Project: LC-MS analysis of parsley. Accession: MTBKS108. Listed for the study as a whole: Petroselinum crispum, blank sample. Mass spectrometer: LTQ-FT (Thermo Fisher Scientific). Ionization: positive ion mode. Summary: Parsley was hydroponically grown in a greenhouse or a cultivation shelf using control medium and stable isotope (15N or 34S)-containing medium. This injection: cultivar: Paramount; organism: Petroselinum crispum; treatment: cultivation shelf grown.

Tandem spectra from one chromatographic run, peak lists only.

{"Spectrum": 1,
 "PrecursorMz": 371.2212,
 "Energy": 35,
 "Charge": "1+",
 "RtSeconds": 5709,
 "m_z": [353.2023,355.0545,271.1863,203.1824,149.0345,165.1356,325.2403,255.1988,253.1858,335.4064,269.1934,221.0833,151.0542,132.9467],
 "relInt": [100,91,11,11,9,9,9,9,8,6,6,5,5,5]}

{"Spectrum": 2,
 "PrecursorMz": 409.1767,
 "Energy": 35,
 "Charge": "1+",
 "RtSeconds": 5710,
 "m_z": [391.3045,390.3864,363.2672,351.1419,367.2501,349.3128,377.2264,350.2216,373.2110,283.3351,335.0016,247.1815,392.2137,267.0899],
 "relInt": [100,90,16,12,9,9,7,7,6,5,5,5,5,5]}

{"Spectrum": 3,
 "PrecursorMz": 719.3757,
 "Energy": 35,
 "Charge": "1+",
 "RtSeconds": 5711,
 "m_z": [507.3206,700.5795,469.2203,701.5645,673.4442,493.3637,584.3710,675.2377,626.6543,660.4733,387.3566,564.6508,521.3698,441.2081],
 "relInt": [100,44,39,20,13,12,12,12,12,11,9,9,8,8]}

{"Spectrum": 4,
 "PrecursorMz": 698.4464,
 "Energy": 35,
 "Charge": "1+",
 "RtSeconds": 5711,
 "m_z": [573.4612,587.5095,501.5168,680.9677,681.7117,653.4748,502.5159,475.4130,405.3379,629.4622,621.4088,557.4415,640.8002,645.4767],
 "relInt": [100,68,62,45,43,43,39,25,23,21,18,17,17,17]}

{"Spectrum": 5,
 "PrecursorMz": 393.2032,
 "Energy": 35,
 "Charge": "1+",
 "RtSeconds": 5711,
 "m_z": [378.2638,375.2684,379.2426,376.2855,226.0713,190.0209,189.0263,365.2502,360.3113,203.0993,309.0498,295.2975],
 "relInt": [100,35,22,17,8,7,5,5,5,5,4,4]}

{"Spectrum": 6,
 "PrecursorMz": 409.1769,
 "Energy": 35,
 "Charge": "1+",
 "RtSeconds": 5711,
 "m_z": [390.4789,391.3385,351.3008,377.3042,392.0762,367.4124,399.3300,362.8138,335.3154,363.4391,353.4240,185.1733,333.1559,267.1938],
 "relInt": [100,72,12,12,9,9,9,8,8,8,7,7,7,7]}

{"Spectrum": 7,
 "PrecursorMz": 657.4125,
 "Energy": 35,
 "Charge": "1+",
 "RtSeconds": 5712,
 "m_z": [599.4799,565.4329,551.5308,639.5624,581.4252,507.3043],
 "relInt": [100,18,16,14,9,5]}

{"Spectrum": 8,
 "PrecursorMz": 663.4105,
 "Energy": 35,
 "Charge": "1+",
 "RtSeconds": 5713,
 "m_z": [607.3784,551.4265,645.5399,627.5512,631.4193,603.4384,441.3992,617.3915,644.5860,519.7961,321.1320,495.3886,586.9995,545.2430],
 "relInt": [100,58,38,23,15,14,12,11,10,8,7,7,7,6]}

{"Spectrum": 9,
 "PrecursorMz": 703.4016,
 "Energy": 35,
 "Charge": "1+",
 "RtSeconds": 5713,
 "m_z": [491.3724,453.2859],
 "relInt": [100,29]}

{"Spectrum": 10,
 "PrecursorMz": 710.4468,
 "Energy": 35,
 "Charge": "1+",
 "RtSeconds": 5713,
 "m_z": [664.3689,691.5984,692.4692,650.8238,651.6490,496.7283,509.3806,599.7050,346.1995,576.2482,628.2380,649.6556,394.9556,481.5158],
 "relInt": [100,45,41,23,21,16,13,12,10,10,10,9,9,8]}

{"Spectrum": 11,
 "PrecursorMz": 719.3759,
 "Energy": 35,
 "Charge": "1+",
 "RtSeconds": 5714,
 "m_z": [507.2822,701.5149,469.2063,702.4520,491.2116,423.4322,661.2229,673.4357,549.5358,517.3829,508.1590,617.5618,674.7132,675.7057],
 "relInt": [100,34,34,26,25,19,19,15,13,13,13,12,11,11]}

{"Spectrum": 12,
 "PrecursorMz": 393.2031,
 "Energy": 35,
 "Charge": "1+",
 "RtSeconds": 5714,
 "m_z": [378.3067,375.2166,379.3340,348.3367,376.2161,226.1701,203.0943,190.1251],
 "relInt": [100,39,37,16,16,12,8,4]}

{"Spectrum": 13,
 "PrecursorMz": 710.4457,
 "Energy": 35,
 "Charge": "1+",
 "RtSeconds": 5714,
 "m_z": [664.2951,692.7194,607.7202,692.0099,650.4246,629.0389,661.3734,374.2564,537.5051,570.6097,666.1312,491.3531,493.4423,543.4210],
 "relInt": [100,62,34,29,29,17,16,15,15,14,12,12,12,12]}

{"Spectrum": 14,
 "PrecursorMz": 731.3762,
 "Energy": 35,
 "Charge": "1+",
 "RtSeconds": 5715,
 "m_z": [507.4026,712.4854,491.4248,481.2692,713.7606,673.7319,364.1025,402.2948,551.0924,559.4390,656.6403,587.3867,419.4450,512.3008],
 "relInt": [100,57,37,36,27,20,15,13,13,13,12,12,12,11]}

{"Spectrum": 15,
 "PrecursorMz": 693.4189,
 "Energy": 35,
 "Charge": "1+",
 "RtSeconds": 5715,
 "m_z": [520.4891,674.4574,675.4807,633.9277,521.4794,676.5453,519.7002,634.8077,588.4481,592.7582,507.3312,595.6511,591.6771,425.3965],
 "relInt": [100,99,94,88,86,59,49,43,41,38,35,34,30,29]}

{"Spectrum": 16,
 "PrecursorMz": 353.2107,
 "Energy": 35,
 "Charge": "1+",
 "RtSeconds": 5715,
 "m_z": [255.1425,203.1103,335.2851,269.1821,256.1404,253.1763,336.2950,271.2142,297.1871,191.2173,163.0017,149.0944,204.1788,151.0306],
 "relInt": [100,89,68,42,38,37,32,30,23,21,20,20,18,16]}

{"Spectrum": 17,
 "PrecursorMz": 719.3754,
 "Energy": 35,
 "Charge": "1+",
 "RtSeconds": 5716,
 "m_z": [507.3505,701.5675,491.5727,469.2296,508.3467,676.0976,549.1114,702.6213,519.9200,406.4305,575.3366,488.5477,585.6451,356.2130],
 "relInt": [100,62,30,29,25,25,19,18,16,14,14,14,11,11]}

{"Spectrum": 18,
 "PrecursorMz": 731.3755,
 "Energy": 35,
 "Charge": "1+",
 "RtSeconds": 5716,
 "m_z": [507.3931,481.2459,712.4515,713.4434,491.4913,586.4480,673.7255,671.5342,561.2766,573.5898,695.5132,545.3782,699.4326,657.0242],
 "relInt": [100,28,28,23,20,15,15,14,12,12,12,11,10,10]}

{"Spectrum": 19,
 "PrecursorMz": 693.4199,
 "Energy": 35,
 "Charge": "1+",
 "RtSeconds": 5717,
 "m_z": [520.4648,675.7252,595.6880,674.5940,592.8279,533.6668,378.7416,295.2310,563.7197,649.0768,363.3036,489.1041,411.1778,618.2539],
 "relInt": [100,81,54,50,32,32,29,24,22,22,21,21,21,19]}

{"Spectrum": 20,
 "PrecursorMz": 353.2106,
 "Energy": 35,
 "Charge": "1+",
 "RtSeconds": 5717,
 "m_z": [255.1298,203.1196,335.2224,269.1539,253.1476,336.2360,256.1745,271.1609,191.0756,297.1747,163.0542,148.9841,204.1515,151.0364],
 "relInt": [100,86,59,38,37,31,29,26,24,20,19,17,14,13]}

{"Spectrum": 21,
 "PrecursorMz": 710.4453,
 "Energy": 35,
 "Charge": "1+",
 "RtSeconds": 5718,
 "m_z": [693.6669,665.3930,692.9094,425.3030,637.2806,679.4955,550.6400,577.4619,651.3434,287.1572,349.3846,596.9127,559.4974,545.5482],
 "relInt": [100,76,58,55,46,44,35,31,26,26,26,26,25,25]}

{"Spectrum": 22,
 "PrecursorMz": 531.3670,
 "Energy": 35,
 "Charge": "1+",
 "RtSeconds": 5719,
 "m_z": [513.5624,512.8961,457.4493,447.4451,421.3557,439.4303,514.4016,279.2929,443.5016,353.1929,495.5504,485.4107,473.5582,403.2472],
 "relInt": [100,26,21,14,14,13,12,11,10,9,9,8,8,8]}

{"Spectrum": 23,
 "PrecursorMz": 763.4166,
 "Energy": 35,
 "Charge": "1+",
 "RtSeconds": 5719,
 "m_z": [745.5244,744.4229,746.4260,719.7640,726.7705,649.4092,675.5496,661.5771,581.4713,717.7394,540.9751,703.7403,690.3056,589.4944],
 "relInt": [100,35,34,34,31,28,23,21,19,18,18,18,17,16]}

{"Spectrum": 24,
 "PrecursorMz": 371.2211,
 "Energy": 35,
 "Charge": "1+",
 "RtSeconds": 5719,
 "m_z": [353.2533,354.2898,165.1397,356.1225,271.2777,297.1344,205.0875,151.0338,191.1503,189.2242,253.1935,133.0448,229.1851,203.1641],
 "relInt": [100,55,39,18,17,14,14,11,11,8,8,8,7,7]}

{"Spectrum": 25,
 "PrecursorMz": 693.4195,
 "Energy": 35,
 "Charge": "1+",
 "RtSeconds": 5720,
 "m_z": [675.5956,676.5917,663.5395,648.5546,569.2921,489.4312,314.3184,662.5623,595.7170,582.0484,521.3444,577.7443,659.8542,316.0627],
 "relInt": [100,61,50,27,22,19,18,18,17,17,16,14,14,14]}

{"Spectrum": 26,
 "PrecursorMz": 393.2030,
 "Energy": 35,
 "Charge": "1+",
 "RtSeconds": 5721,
 "m_z": [378.3286,375.1826,226.1128,365.4097,295.2611],
 "relInt": [100,35,8,7,4]}

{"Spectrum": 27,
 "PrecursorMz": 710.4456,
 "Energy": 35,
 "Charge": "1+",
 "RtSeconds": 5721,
 "m_z": [693.5068,665.3829,692.4408,513.2303,429.0678,425.0303,694.5521,461.4812,653.7147,636.2962,575.8812,656.5892,555.5629,667.2586],
 "relInt": [100,63,48,28,22,21,21,21,19,18,18,17,16,15]}

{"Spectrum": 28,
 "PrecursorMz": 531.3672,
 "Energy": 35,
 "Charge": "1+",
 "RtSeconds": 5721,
 "m_z": [513.3868,457.3412,495.4466,512.5038,447.5099,313.1753,439.5403,421.3466,487.3477,237.0745,309.3434,397.3274,279.1534,485.1069],
 "relInt": [100,13,12,11,9,9,8,8,7,7,7,6,5,5]}

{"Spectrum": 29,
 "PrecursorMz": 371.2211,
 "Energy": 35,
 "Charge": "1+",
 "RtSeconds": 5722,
 "m_z": [353.1767,354.3060,165.0109,271.2228,356.2419,205.1055,221.1591,253.2138,191.0819,150.9121,297.2339,247.0688,231.1996,203.2344],
 "relInt": [100,95,56,38,25,18,18,16,15,14,12,12,12,11]}

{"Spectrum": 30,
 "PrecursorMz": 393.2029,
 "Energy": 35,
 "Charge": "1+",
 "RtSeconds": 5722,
 "m_z": [378.2549,375.3355,226.0430,190.1125,365.4369],
 "relInt": [100,23,12,6,5]}

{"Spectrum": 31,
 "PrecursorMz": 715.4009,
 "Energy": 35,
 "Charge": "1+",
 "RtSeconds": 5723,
 "m_z": [491.3538,465.3062],
 "relInt": [100,24]}

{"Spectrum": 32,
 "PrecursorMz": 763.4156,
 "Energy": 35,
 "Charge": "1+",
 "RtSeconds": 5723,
 "m_z": [746.4608,745.6063,591.6142,509.5767,421.4431,701.7052,464.1122,603.6732,365.7284,559.4465,717.9140,643.3344,705.1978,636.3348],
 "relInt": [100,71,30,23,18,18,16,16,15,15,14,12,12,12]}

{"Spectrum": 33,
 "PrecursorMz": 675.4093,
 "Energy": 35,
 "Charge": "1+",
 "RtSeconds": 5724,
 "m_z": [533.3264,657.5698,656.7684,534.3795,337.3478,616.4250,617.4318,513.4977,631.4473,593.5007,565.5482,582.2457,639.4019,388.6877],
 "relInt": [100,90,89,56,46,38,35,29,21,17,16,16,15,14]}

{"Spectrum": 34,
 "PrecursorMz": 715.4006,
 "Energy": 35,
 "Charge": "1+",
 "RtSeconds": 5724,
 "m_z": [491.3734,465.2868],
 "relInt": [100,26]}

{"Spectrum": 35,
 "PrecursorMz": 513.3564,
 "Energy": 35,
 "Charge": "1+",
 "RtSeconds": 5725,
 "m_z": [421.3828,495.3403,171.0454,207.1188,333.1503,403.4039,439.4135,457.4366,161.0783,147.0973,477.3944,281.2659,215.1166,375.2868],
 "relInt": [100,79,75,63,50,43,37,34,21,21,17,16,16,16]}

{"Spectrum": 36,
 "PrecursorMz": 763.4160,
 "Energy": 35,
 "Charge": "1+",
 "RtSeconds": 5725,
 "m_z": [745.6772,731.4333,746.7308,719.6110,619.5245,629.6692,271.2300,610.6606,569.5464,601.4092,733.5449,590.4841,505.4805,499.5722],
 "relInt": [100,92,73,44,44,38,33,29,28,26,24,24,24,21]}

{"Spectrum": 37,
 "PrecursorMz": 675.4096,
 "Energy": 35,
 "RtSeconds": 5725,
 "m_z": [657.3835,337.3533,534.3611,533.4825,656.3918,616.4742,615.5057,503.6052,527.2866,593.5057,575.3561,568.5858,617.6708,515.5355],
 "relInt": [100,74,67,52,33,22,22,22,20,19,18,17,17,16]}

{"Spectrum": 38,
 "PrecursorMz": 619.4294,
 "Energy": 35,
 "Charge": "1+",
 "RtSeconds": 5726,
 "m_z": [600.5234,582.4037,601.5139,432.3795,383.1515,225.2420,414.4108,490.4398,221.0401,255.1717,233.1568,560.5875,583.4600,291.2832],
 "relInt": [100,48,30,18,16,16,15,15,14,13,12,11,11,10]}

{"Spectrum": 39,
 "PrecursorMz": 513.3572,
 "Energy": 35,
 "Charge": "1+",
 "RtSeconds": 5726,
 "m_z": [495.3356,421.3585,171.0480,207.1553,403.4240,439.4453,333.2117,457.3506,189.1081,281.3149,147.1028,283.1541,161.0755,224.9998],
 "relInt": [100,87,77,75,60,40,32,28,27,24,24,21,20,18]}

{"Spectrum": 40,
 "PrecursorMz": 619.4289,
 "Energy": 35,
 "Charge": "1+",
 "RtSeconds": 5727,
 "m_z": [600.5004,582.4299,414.2201,221.1103,601.3748,490.2765,432.3213,233.1640,383.1809,365.3277,224.9229,583.5832,255.2450,209.1778],
 "relInt": [100,64,27,21,21,19,19,16,16,15,14,13,12,11]}

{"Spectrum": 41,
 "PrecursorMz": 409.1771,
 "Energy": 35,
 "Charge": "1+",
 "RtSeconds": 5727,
 "m_z": [391.2743,392.3217,367.4141,349.3915,351.3371,321.1803,335.2048,393.3278,381.6761,265.2655,337.2451,353.3223,374.3654,366.3493],
 "relInt": [100,58,24,14,14,13,11,9,8,8,7,7,6,6]}

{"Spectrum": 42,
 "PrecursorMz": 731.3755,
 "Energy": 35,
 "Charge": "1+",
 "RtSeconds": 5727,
 "m_z": [508.3643,547.3756,714.5536,507.3073,715.6682,482.3351,483.2572,509.4540,481.2357,697.4855,574.8584,609.2419,451.3907,629.1951],
 "relInt": [100,79,73,63,49,36,36,29,22,18,17,14,14,14]}

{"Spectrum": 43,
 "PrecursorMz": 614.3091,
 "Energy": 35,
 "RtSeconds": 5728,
 "m_z": [596.5308,595.4107,553.1602,597.4661,557.6064,425.1983,321.1647,327.2588,554.5698,550.6061,383.2800,590.1302,441.3030,362.3542],
 "relInt": [100,80,32,31,15,14,13,13,13,13,12,12,12,12]}

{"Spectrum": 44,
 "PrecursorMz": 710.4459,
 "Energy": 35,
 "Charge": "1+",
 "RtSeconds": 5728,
 "m_z": [693.6164,694.8484,668.2018,501.4501,652.5162,424.9798,600.4357,695.6996,669.2939,461.6756,681.6475,411.4636,241.0397,680.4252],
 "relInt": [100,92,78,53,41,35,31,31,27,26,26,25,25,24]}

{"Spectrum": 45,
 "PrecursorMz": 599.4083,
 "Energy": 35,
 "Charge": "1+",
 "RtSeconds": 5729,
 "m_z": [582.6813,583.6327,508.5165,390.6937,221.1047,509.5458,392.2684,564.6765,541.3765,222.2285,233.1872,565.6080,420.4178,411.4077],
 "relInt": [100,52,46,25,25,19,18,18,16,15,14,11,11,10]}

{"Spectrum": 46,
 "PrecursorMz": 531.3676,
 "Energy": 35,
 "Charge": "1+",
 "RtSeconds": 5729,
 "m_z": [514.4305,513.4175,458.3685,486.2303,515.2557,490.8226,363.2427,475.7416,431.0118,407.1228,488.3412,471.9536,423.3586,430.2258],
 "relInt": [100,37,16,16,16,14,13,12,11,10,10,10,8,8]}

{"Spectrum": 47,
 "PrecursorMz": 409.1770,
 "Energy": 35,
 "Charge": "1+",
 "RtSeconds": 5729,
 "m_z": [391.3167,392.4457,352.4287,367.3121,351.1425,364.3080,374.2498,335.3374,243.0800,308.2016,339.0984,135.0479,215.1090,270.3264],
 "relInt": [100,58,28,23,18,13,8,8,6,6,6,6,5,5]}

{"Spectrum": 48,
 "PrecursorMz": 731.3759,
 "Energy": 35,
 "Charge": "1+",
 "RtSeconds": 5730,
 "m_z": [508.3765,714.4734,547.3228,715.4293,507.1493,481.2743,575.4464,397.2616,603.8170,525.4921,673.5551,620.9986,420.0713,402.2964],
 "relInt": [100,69,68,67,65,30,20,20,19,19,18,18,17,15]}

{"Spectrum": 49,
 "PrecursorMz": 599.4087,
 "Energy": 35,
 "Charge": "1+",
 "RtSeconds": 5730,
 "m_z": [581.5403,507.5767,221.0546,580.9076,563.4907,391.2536,506.9171,419.3477,515.5446,431.2745,377.2825,347.2891,299.3266,209.1157],
 "relInt": [100,65,48,46,27,26,18,18,17,15,14,13,12,11]}

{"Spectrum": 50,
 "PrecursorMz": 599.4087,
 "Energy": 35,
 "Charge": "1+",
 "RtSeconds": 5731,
 "m_z": [582.4780,583.5341,508.3698,221.1950,390.3593,564.5234,392.2970,300.1656,411.4247,432.2334,222.0740,509.3288,377.4524,544.4413],
 "relInt": [100,94,52,30,22,22,15,13,13,13,12,11,11,10]}

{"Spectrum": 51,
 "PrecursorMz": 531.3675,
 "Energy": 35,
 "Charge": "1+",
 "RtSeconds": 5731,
 "m_z": [514.4232,513.4816,422.3241,439.4753,515.5305,381.3163,457.3319,382.3842,253.2843,458.4786,473.2612,474.4179,227.2096,463.4870],
 "relInt": [100,78,20,16,16,14,14,11,10,10,8,8,8,8]}

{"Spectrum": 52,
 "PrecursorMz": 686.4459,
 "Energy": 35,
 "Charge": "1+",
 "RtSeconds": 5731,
 "m_z": [668.5646,667.6450,669.5075,489.8030,373.3845,420.2388,388.2736,338.4092,585.9217,640.0531,207.2450,411.2771,567.7744,626.9600],
 "relInt": [100,60,53,36,36,34,31,31,30,29,28,25,24,24]}

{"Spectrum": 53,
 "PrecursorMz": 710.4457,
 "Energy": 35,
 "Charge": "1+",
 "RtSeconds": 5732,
 "m_z": [693.8190,666.5297,623.6458,427.2042,651.1829,662.6685,694.7034,578.6651,514.4119,625.7828,426.3812,597.6418,498.2466,405.3533],
 "relInt": [100,32,24,24,20,17,16,15,13,11,11,11,11,11]}

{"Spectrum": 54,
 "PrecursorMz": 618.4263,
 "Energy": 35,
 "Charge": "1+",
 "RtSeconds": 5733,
 "m_z": [599.4734,600.4738,582.5284,431.2418,581.8987,221.2079,233.0956,255.1652,225.2794,299.2180,383.2245,490.5109,209.0355,311.1934],
 "relInt": [100,76,54,36,24,23,21,21,14,14,13,13,13,13]}

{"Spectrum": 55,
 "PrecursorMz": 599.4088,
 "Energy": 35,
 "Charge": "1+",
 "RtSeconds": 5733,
 "m_z": [581.5852,507.3269,221.1082,580.8541,419.2307,391.3149,515.3931,563.5956,377.3226,431.3281,233.0922,387.3383,299.0098,207.1793],
 "relInt": [100,62,47,25,18,18,15,14,14,12,11,11,11,10]}

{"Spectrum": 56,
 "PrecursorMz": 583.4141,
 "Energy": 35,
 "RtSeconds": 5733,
 "m_z": [565.5851,491.3949,564.6248,547.3707,509.4283,221.1441,335.4026,473.4219,375.3314,225.2054,349.1510,523.4357,367.4062,537.4356],
 "relInt": [100,29,27,13,10,10,9,8,7,7,7,7,6,6]}

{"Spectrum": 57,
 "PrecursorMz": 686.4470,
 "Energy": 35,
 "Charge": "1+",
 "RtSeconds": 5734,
 "m_z": [668.3754,667.7509,669.3267,552.3281,639.1961,580.5912,436.5143,513.5807,624.1707,626.4031,629.5727,400.0721,658.0714,225.2230],
 "relInt": [100,47,38,31,23,21,20,19,17,16,16,16,15,15]}

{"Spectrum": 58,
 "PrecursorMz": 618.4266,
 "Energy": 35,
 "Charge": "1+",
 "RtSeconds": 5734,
 "m_z": [599.4739,600.4899,582.4876,581.7545,233.0561,221.2060,383.3425,490.3259,431.4080,414.3921,365.3271,263.1354,299.3542,559.5819],
 "relInt": [100,77,77,35,34,31,26,25,24,23,23,22,19,16]}

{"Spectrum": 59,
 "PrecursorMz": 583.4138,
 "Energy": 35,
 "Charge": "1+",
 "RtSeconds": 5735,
 "m_z": [565.4829,491.4542,564.6301,509.5663,547.6421,221.0889,523.6179,375.3448,265.1038,397.3173,283.2566,289.2190,527.5021,357.3430],
 "relInt": [100,39,32,17,16,11,10,9,8,8,8,8,7,7]}

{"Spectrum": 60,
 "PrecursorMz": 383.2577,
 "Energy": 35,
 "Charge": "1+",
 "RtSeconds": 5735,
 "m_z": [221.1815,365.2169,287.2331,299.3041,309.2702,203.1704,207.2124,175.0642,281.2330,209.1576,237.1086,327.1938,347.3250,303.2693],
 "relInt": [100,86,29,26,21,20,20,18,17,16,16,15,13,12]}

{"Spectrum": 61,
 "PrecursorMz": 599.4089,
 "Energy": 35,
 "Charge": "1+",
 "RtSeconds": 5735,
 "m_z": [581.4969,507.4393,582.4460,221.1258,563.5003,391.2722,365.2820,515.3686,419.3058,508.4195,377.3862,299.2612,542.8514,387.2943],
 "relInt": [100,61,49,45,24,19,17,16,13,13,12,12,11,10]}

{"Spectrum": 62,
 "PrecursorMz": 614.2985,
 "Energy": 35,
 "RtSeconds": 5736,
 "m_z": [595.4520,596.5262,567.5637,310.9891,555.4849,577.5287,553.5514,597.3985,513.4894,277.1406,470.3879,413.2095,510.8250,569.4913],
 "relInt": [100,41,25,18,17,17,16,13,13,11,10,9,9,8]}

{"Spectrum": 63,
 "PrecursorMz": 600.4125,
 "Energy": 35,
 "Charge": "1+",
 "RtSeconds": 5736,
 "m_z": [581.5506,582.5722,507.4761,221.1391,391.4123,431.4056,377.4310,515.4642,564.5035,563.4149,508.4792,233.2345,299.3454,413.3154],
 "relInt": [100,49,48,34,16,13,11,11,11,10,10,10,10,10]}

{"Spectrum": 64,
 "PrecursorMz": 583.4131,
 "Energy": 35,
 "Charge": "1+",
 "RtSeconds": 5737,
 "m_z": [565.5029,566.4145,491.4578,547.5665,221.0751,509.2802,525.3749,375.4215,301.3579,343.3553,403.4172,225.1584,492.5388,233.2801],
 "relInt": [100,38,37,14,13,8,8,7,7,6,6,6,6,6]}

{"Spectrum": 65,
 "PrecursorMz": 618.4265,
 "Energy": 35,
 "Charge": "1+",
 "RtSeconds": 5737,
 "m_z": [583.4817,601.5039,491.3254,415.3696,221.1787,565.5067,225.1925,384.3782,602.6154,222.2689,234.0865,568.5051,433.4620,561.4278],
 "relInt": [100,71,29,26,21,20,16,15,15,15,15,15,14,14]}

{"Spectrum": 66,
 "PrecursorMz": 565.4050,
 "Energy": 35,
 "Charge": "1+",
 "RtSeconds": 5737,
 "m_z": [271.0213,433.2242,547.5993,546.9492,509.3845,331.3642,507.4522,403.1405,473.5175,409.3604,371.1702,529.5067,519.2623,357.3815],
 "relInt": [100,49,24,17,7,6,6,6,6,5,5,4,4,4]}

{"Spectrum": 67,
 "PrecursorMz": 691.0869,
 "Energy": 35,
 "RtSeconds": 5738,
 "m_z": [519.4813,413.2099,672.5683,673.5717],
 "relInt": [100,15,8,7]}

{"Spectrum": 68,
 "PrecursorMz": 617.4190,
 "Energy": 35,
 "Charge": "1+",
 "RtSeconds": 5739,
 "m_z": [599.5693,598.3851,431.4792,559.4034,581.6027,391.4009,221.1649,377.3618,247.1729,364.4022,233.1860,325.2917,209.0630,556.8548],
 "relInt": [100,28,24,20,12,8,7,7,6,6,6,6,6,5]}

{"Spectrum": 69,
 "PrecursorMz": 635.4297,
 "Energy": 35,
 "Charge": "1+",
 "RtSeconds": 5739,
 "m_z": [617.4515,616.4423,575.4039,599.3748,577.5359,560.3232,618.5256,387.3975,463.4932,589.3719,598.4780,402.4426,285.1293,570.7567],
 "relInt": [100,98,17,15,12,10,9,8,8,8,8,7,7,7]}

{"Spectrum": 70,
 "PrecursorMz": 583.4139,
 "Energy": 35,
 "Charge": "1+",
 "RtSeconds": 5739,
 "m_z": [565.4534,566.4772,491.5092,221.1493,403.1480,547.3107,397.3484,375.3936,548.5906,247.2482,209.1560,373.2952,349.2911,525.5295],
 "relInt": [100,53,30,12,10,10,9,9,7,7,7,7,7,6]}

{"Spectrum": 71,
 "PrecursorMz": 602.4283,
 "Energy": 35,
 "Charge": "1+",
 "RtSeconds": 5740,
 "m_z": [583.4412,584.3958,565.6065,509.4435,221.2000,300.2827,585.3460,393.3518,422.9800,411.4033,557.1891,305.0932,559.4395,558.4512],
 "relInt": [100,45,23,11,10,9,8,8,8,7,7,6,6,6]}

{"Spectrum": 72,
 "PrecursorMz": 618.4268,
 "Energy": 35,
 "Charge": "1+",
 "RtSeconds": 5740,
 "m_z": [583.3354,601.4380,491.3624,602.4820,233.1940,384.2366,415.3065,255.2350,221.1963,584.3441,414.4675,271.1864,256.3200,225.2535],
 "relInt": [100,75,35,27,25,23,23,22,20,19,17,17,17,15]}

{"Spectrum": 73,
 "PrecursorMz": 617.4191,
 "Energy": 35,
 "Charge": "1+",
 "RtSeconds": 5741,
 "m_z": [599.4931,598.4940,431.3518,559.6285,581.6226,377.2526,525.3033,221.1476,225.1720,395.1436,523.5046,365.3509,524.4371,457.3738],
 "relInt": [100,24,19,15,13,9,7,7,6,6,6,5,5,5]}

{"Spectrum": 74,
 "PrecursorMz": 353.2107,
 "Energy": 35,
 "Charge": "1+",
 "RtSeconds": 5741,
 "m_z": [255.1426,203.2081,335.1815,269.1425,149.1340,253.1725,191.1128,271.2135,297.2558,279.1806,163.1493,215.0970,151.0006,229.1213],
 "relInt": [100,69,67,45,35,33,31,27,19,12,12,12,10,8]}

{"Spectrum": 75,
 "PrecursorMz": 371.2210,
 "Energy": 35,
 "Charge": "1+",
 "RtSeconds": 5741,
 "m_z": [353.2516,355.1261,165.1006,203.0009,271.2097,255.2498,149.0975,269.3052,259.1083,296.8999,191.1496,132.9818,335.0280,253.2068],
 "relInt": [100,84,19,14,12,11,10,9,8,8,7,7,6,6]}

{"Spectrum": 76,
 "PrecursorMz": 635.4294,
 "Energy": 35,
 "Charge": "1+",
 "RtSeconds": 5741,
 "m_z": [616.5864,617.4744,598.4315,599.5377,618.4345,574.6280,501.2962,588.8542,589.4802,388.2037,575.5998,606.5162,493.4681,399.4047],
 "relInt": [100,91,20,15,12,11,10,9,8,8,8,8,7,7]}

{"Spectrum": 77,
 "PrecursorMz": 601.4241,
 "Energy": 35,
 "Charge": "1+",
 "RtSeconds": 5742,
 "m_z": [583.4732,584.4965,565.5151,566.4485,375.3997,543.3813,509.6187,235.2346,221.0742,393.4231,411.4022,305.1583,419.2595,323.3622],
 "relInt": [100,45,25,14,10,9,9,9,9,9,7,6,6,6]}

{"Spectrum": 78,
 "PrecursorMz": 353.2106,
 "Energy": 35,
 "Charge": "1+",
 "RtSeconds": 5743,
 "m_z": [255.1561,203.1740,335.1153,149.0894,269.1901,253.1267,297.1466,191.1590,271.1471,163.1451,151.0636,215.1517,279.2153,217.0960],
 "relInt": [100,69,69,40,38,35,26,25,24,15,11,11,10,8]}

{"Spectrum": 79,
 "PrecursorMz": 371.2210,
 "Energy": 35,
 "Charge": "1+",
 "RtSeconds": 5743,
 "m_z": [353.3025,355.1907,352.2613,165.0325,149.0612,271.2050,269.1285,151.1536,325.3632,343.3235,259.1900,203.1056,255.2010,273.2259],
 "relInt": [100,97,19,15,11,10,8,6,5,5,5,5,4,4]}

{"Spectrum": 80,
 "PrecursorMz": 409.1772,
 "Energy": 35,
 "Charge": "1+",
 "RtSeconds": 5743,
 "m_z": [390.4410,391.4103,351.3508,348.9922,367.3334,347.3548,363.4272,372.6733,350.2049,247.0737,269.2461,227.1359,295.2669,315.2775],
 "relInt": [100,92,17,16,11,10,10,9,9,7,6,6,6,6]}

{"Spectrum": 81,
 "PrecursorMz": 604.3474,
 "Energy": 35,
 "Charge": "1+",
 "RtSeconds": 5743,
 "m_z": [585.4410,405.3405,387.3815,586.5445,369.3293,423.3969,351.2194,303.2768,573.2314,545.4902,421.2657,319.3738,587.3442,544.7317],
 "relInt": [100,73,64,61,37,27,23,17,13,12,12,11,11,10]}

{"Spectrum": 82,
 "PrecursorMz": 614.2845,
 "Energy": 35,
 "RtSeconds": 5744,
 "m_z": [595.4839,596.5123,597.5233,553.3973,525.1797,539.4290,397.2585,568.4114,567.3469,569.5060,503.4789,455.5284,333.3713,453.3863],
 "relInt": [100,54,27,20,20,20,15,15,14,14,10,10,10,10]}

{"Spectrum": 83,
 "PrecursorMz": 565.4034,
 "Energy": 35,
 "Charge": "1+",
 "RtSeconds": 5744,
 "m_z": [271.0641,547.2991,433.2515,473.5248,529.4268,221.1912,397.3901,509.4847,355.3145,357.3375,385.4501,253.1866,507.4517,403.2039],
 "relInt": [100,47,40,14,11,8,8,8,5,5,4,4,4,4]}

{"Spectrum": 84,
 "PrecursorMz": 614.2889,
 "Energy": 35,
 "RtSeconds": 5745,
 "m_z": [595.4538,596.3719,597.2744,567.5163,555.4999,564.3865,577.2204,569.5497,556.4570,578.4715,270.9857,553.3910,367.3906,335.3096],
 "relInt": [100,65,30,28,23,18,15,14,13,13,12,11,11,11]}

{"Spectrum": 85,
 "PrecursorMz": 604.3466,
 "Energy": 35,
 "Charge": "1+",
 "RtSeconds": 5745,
 "m_z": [585.4300,405.2070,387.4049,586.4932,369.3834,423.4149,545.5322,567.5223,293.1760,351.3208,333.1561,315.3542,341.3489,386.7375],
 "relInt": [100,81,68,56,52,36,26,20,16,15,14,14,14,14]}

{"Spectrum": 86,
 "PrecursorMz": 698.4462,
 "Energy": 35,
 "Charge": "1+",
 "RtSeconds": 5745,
 "m_z": [680.6140,679.4125,610.1448,565.9025,501.1936,265.0461,663.6188,547.3077,312.3256,482.1866,393.4546,362.3656,417.2295,545.6777],
 "relInt": [100,69,29,28,28,23,20,20,20,18,16,16,16,15]}

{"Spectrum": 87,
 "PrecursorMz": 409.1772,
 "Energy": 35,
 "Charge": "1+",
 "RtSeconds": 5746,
 "m_z": [390.3308,391.2799,351.2463,367.4533,349.4225,381.2422,295.3074,237.0537,362.6972,392.3304,335.3185,181.0846,277.2011,321.1835],
 "relInt": [100,95,21,13,12,10,9,9,9,7,7,7,6,6]}

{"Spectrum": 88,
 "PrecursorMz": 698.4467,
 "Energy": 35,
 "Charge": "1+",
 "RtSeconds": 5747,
 "m_z": [679.8660,680.6514,641.1562,429.4576,655.3183,584.4625,600.5820,304.3088,596.3173,536.4182,661.8260,570.6024,409.3198,301.1837],
 "relInt": [100,56,38,27,27,24,23,19,18,18,17,17,16,15]}

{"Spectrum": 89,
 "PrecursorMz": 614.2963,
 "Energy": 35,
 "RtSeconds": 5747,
 "m_z": [595.4344,596.5078,577.5366,567.5190,553.3517,394.2926,597.2909,429.3780,568.4739,572.5477,540.2882,581.5317,277.1842,583.3386],
 "relInt": [100,67,26,23,23,18,18,15,15,14,12,11,11,10]}

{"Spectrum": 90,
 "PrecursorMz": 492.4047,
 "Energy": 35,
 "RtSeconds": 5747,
 "m_z": [475.2613,474.4807,457.3680,418.0965,309.7672,433.5128,404.1764,446.1754,358.3650,405.4102,434.4541,265.2114,255.2333,328.3105],
 "relInt": [100,56,26,11,8,8,7,7,7,5,5,5,4,4]}

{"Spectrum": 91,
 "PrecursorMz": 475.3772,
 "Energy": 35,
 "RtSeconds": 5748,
 "m_z": [457.3775,439.3171,387.2924,329.2786,459.4335,309.1439,317.2856,429.2395,419.0545,375.3705,417.3563,383.3129],
 "relInt": [100,23,11,8,7,6,6,6,5,4,4,4]}
